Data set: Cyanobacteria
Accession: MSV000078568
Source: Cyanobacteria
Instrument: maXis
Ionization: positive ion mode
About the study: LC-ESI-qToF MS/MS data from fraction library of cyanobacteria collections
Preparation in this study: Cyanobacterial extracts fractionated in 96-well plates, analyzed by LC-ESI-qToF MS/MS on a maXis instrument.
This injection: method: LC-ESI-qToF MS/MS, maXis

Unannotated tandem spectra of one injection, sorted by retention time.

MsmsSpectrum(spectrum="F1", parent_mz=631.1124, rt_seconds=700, ions=[(158.9642, 22), (159.9656, 14), (226.9520, 100), (276.1252, 9), (294.9370, 10), (362.9238, 49), (367.1711, 9), (430.9124, 59), (498.9005, 23), (566.8874, 25), (589.0329, 9), (629.4733, 15), (629.5552, 18), (631.1055, 42)])

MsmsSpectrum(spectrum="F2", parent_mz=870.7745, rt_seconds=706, ions=[(226.9506, 100), (294.9444, 20), (362.9224, 11), (425.7630, 11), (430.9145, 52), (498.8989, 20), (566.8845, 17), (596.8577, 10), (634.8774, 10), (693.8503, 11), (702.8459, 12), (822.3660, 10), (848.4301, 10), (867.5612, 10)])

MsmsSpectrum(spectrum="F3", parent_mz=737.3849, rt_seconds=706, ions=[(226.9539, 3), (430.9172, 4), (459.2205, 3), (473.2333, 3), (485.2332, 3), (559.2708, 57), (560.2743, 13), (561.2793, 3), (587.2652, 17), (588.2715, 5), (619.2920, 100), (620.2939, 31), (621.2938, 3), (737.3849, 7)])

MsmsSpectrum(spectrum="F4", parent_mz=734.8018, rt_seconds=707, ions=[(158.9614, 19), (180.0127, 12), (198.0197, 15), (226.9523, 69), (228.9625, 17), (294.9404, 13), (362.9283, 21), (371.2686, 26), (373.2814, 11), (387.2192, 16), (430.9154, 39), (522.5997, 15), (559.2712, 81), (619.2927, 100)])

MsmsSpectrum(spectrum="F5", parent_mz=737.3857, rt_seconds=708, ions=[(226.9495, 20), (362.9261, 11), (371.2654, 11), (373.2819, 5), (430.9141, 12), (559.2708, 80), (560.2739, 20), (587.2697, 9), (588.2703, 11), (619.2918, 100), (620.2960, 41), (621.3034, 9), (635.2939, 5), (737.3862, 23)])

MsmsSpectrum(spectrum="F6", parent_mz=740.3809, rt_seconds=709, ions=[(198.0208, 8), (226.9528, 12), (371.2700, 9), (430.9115, 5), (559.2710, 39), (560.2730, 16), (587.2671, 9), (619.2934, 100), (620.2977, 59), (621.3022, 10), (701.4124, 6), (737.3876, 37), (738.3871, 20), (740.3886, 15)])

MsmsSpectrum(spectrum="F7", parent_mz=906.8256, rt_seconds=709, ions=[(158.9648, 21), (226.9521, 100), (294.9409, 10), (362.9288, 33), (425.0986, 9), (430.9218, 19), (498.8971, 19), (559.2728, 10), (566.8907, 35), (634.8788, 10), (653.2970, 13), (702.8768, 14), (770.8525, 23), (772.8577, 9)])

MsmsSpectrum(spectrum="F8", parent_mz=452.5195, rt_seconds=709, ions=[(170.1489, 6), (180.9944, 6), (214.2487, 8), (226.9435, 5), (229.2733, 5), (261.0293, 5), (261.1263, 5), (354.9158, 5), (381.3134, 5), (383.3009, 4), (385.1746, 5), (449.4089, 5), (450.2442, 11), (452.5216, 100)])

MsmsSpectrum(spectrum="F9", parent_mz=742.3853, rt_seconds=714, ions=[(163.0461, 11), (371.2692, 9), (459.2195, 8), (559.2700, 61), (560.2723, 41), (561.2869, 15), (587.2692, 20), (588.2531, 11), (619.2918, 100), (620.2978, 40), (621.2939, 12), (738.3912, 15), (739.3793, 11), (740.3827, 22)])

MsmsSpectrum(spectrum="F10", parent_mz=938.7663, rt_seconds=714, ions=[(158.9686, 35), (226.9507, 100), (362.9227, 25), (430.9146, 27), (498.9055, 14), (566.8825, 12), (572.2842, 14), (598.7851, 12), (634.8721, 11), (659.2781, 15), (770.8567, 12), (934.8466, 12), (935.5511, 19), (936.5140, 12)])

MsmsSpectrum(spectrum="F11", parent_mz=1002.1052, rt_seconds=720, ions=[(158.9662, 17), (226.9535, 30), (320.8732, 12), (328.0967, 8), (362.9304, 30), (430.9126, 9), (454.2210, 15), (492.1819, 10), (494.1873, 8), (494.5663, 100), (495.5680, 24), (496.5795, 13), (498.9029, 9), (770.8504, 15)])

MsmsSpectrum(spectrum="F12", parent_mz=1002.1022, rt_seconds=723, ions=[(184.8858, 6), (226.9517, 39), (294.9347, 7), (362.9226, 10), (420.2268, 6), (430.9174, 12), (494.0699, 6), (494.5630, 100), (495.5652, 41), (496.5669, 22), (546.8222, 6), (634.8773, 7), (770.8438, 7), (864.7783, 9)])

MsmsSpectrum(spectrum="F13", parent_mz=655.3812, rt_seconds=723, ions=[(126.0380, 15), (162.0181, 12), (226.9498, 14), (317.2107, 12), (352.1837, 17), (357.2395, 12), (388.1633, 41), (389.1685, 12), (390.1506, 21), (393.2151, 25), (394.2099, 19), (395.2043, 13), (396.2146, 12), (655.3822, 100)])

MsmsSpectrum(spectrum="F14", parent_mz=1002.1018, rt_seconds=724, ions=[(218.9198, 6), (226.9531, 31), (357.2094, 6), (362.9231, 7), (430.9086, 9), (438.1800, 6), (466.5225, 8), (494.4167, 6), (494.5635, 100), (495.5713, 47), (496.5669, 6), (626.8658, 6), (634.8782, 10), (702.8658, 7)])

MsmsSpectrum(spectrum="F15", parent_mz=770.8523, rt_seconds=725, ions=[(133.9867, 8), (158.9640, 45), (226.9516, 100), (227.9555, 8), (228.9546, 12), (305.1269, 8), (362.9243, 22), (430.9097, 30), (432.9214, 8), (498.8985, 48), (499.9010, 11), (566.8892, 32), (634.8757, 15), (703.8605, 12)])

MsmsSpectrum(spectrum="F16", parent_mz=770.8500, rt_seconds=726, ions=[(158.9671, 22), (226.9521, 100), (228.9573, 11), (263.1260, 15), (294.9404, 11), (362.9307, 27), (430.9181, 42), (498.9040, 47), (566.8893, 37), (590.2803, 8), (634.8675, 16), (635.8784, 12), (702.8632, 9), (770.8583, 14)])

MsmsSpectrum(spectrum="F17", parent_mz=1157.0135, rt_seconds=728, ions=[(158.9641, 4), (226.9524, 22), (352.8908, 4), (362.9252, 5), (430.9110, 5), (432.9152, 4), (493.4016, 6), (494.5688, 100), (494.6566, 5), (495.5737, 34), (496.5756, 7), (498.9102, 6), (583.8851, 5), (1157.0114, 10)])

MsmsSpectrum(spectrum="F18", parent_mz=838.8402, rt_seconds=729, ions=[(158.9608, 17), (173.0748, 10), (175.1209, 11), (226.9514, 100), (227.9557, 24), (301.1763, 10), (362.9216, 15), (422.8963, 9), (430.9102, 34), (566.8911, 33), (634.8790, 25), (635.8771, 10), (702.8630, 32), (770.8593, 11)])

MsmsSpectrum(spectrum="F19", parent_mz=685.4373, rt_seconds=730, ions=[(685.4380, 100)])

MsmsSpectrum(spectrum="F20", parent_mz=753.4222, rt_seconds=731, ions=[(94.0651, 6), (175.9512, 5), (226.9510, 21), (389.8517, 5), (430.9054, 8), (465.3354, 5), (467.3469, 5), (684.0131, 5), (685.4368, 100), (686.4413, 52), (687.4418, 18), (728.9091, 6), (751.4338, 6), (753.4213, 15)])

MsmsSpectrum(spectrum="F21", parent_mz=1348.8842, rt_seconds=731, ions=[(226.9491, 6), (362.9371, 4), (566.8807, 3), (685.4335, 100), (685.7221, 3), (686.4415, 42), (687.4402, 14), (688.4477, 3), (702.8678, 4), (703.4474, 3), (728.4739, 4), (1152.1943, 3), (1232.7327, 3), (1348.8829, 17)])

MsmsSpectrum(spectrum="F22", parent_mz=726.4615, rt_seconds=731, ions=[(685.4371, 100), (686.4399, 49), (687.4434, 11), (688.4442, 2)])

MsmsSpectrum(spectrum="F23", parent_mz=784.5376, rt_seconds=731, ions=[(118.1206, 15), (122.0968, 100), (123.0929, 33), (124.0877, 61), (158.9660, 9), (226.9539, 21), (495.2623, 17), (515.9011, 15), (551.3350, 11), (663.4531, 15), (664.4601, 11), (685.4382, 88), (686.4316, 32), (687.4423, 16)])

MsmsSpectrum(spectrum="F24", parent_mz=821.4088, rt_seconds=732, ions=[(90.9770, 6), (158.9645, 10), (161.1057, 28), (162.1059, 6), (162.1241, 9), (211.2026, 6), (226.9514, 18), (294.9409, 9), (386.3063, 7), (430.9191, 9), (538.2468, 6), (685.4323, 100), (686.4370, 36), (687.4344, 8)])

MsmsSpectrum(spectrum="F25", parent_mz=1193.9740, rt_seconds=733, ions=[(158.9647, 11), (226.9523, 12), (362.9277, 13), (430.9102, 16), (498.9222, 8), (530.8350, 9), (531.1823, 9), (533.4645, 11), (592.2454, 7), (685.4345, 100), (685.5226, 9), (686.4391, 41), (687.4265, 9), (1138.5581, 9)])

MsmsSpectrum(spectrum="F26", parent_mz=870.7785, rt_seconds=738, ions=[(226.9529, 100), (294.9396, 11), (362.9207, 23), (404.8208, 8), (430.9185, 30), (447.8837, 8), (498.9052, 12), (499.9124, 8), (556.8528, 8), (566.8913, 18), (579.4301, 7), (634.8851, 10), (770.8477, 12), (838.8401, 10)])

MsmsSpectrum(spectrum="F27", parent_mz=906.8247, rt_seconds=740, ions=[(158.9630, 18), (226.9517, 100), (294.9401, 12), (362.9251, 41), (430.9132, 25), (498.8992, 15), (566.8920, 20), (634.8747, 24), (653.2941, 8), (702.8602, 32), (703.8479, 10), (770.8478, 32), (838.8382, 10), (861.1476, 8)])

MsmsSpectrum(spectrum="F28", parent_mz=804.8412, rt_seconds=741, ions=[(146.1178, 100), (158.9641, 15), (159.9724, 13), (226.9505, 83), (294.9395, 12), (362.9269, 29), (430.9168, 58), (498.9046, 21), (530.8508, 13), (566.8837, 11), (634.8761, 29), (635.8627, 12), (770.8514, 14), (802.5671, 13)])

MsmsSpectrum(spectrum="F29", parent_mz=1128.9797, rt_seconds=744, ions=[(226.9515, 19), (228.9655, 7), (242.9354, 8), (243.9415, 7), (318.9858, 7), (378.9030, 7), (430.9163, 9), (447.9161, 9), (466.5331, 100), (467.5373, 31), (558.8792, 7), (770.8495, 8), (896.7596, 7), (1008.3663, 7)])

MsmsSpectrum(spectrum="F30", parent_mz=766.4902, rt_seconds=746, ions=[(158.9629, 24), (226.9035, 10), (226.9497, 100), (362.9275, 22), (430.9146, 28), (498.8978, 19), (566.8896, 25), (634.8709, 17), (730.5153, 20), (731.5060, 12), (732.4910, 17), (733.5040, 13), (764.5165, 12), (766.4879, 41)])

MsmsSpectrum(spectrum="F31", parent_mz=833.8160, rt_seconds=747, ions=[(158.9675, 17), (226.9521, 100), (295.1172, 7), (362.9282, 29), (420.8231, 7), (430.9163, 21), (473.1635, 7), (498.8991, 8), (566.8799, 22), (573.1772, 8), (629.8279, 8), (634.8801, 24), (638.2070, 7), (702.8643, 16)])

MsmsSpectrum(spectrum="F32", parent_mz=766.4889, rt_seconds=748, ions=[(151.0350, 13), (158.9638, 43), (226.9511, 100), (308.1759, 8), (362.9211, 31), (390.8412, 8), (430.9153, 40), (498.9013, 17), (566.8896, 35), (634.8691, 23), (694.5237, 10), (730.5211, 18), (732.4786, 11), (766.4940, 13)])

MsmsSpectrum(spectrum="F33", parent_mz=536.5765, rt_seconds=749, ions=[(176.0533, 8), (226.9763, 10), (227.9530, 9), (269.8163, 8), (284.2959, 27), (295.1525, 7), (366.9160, 11), (439.5107, 8), (465.2285, 8), (470.9511, 8), (493.5486, 9), (533.3632, 12), (533.8250, 8), (536.5764, 100)])
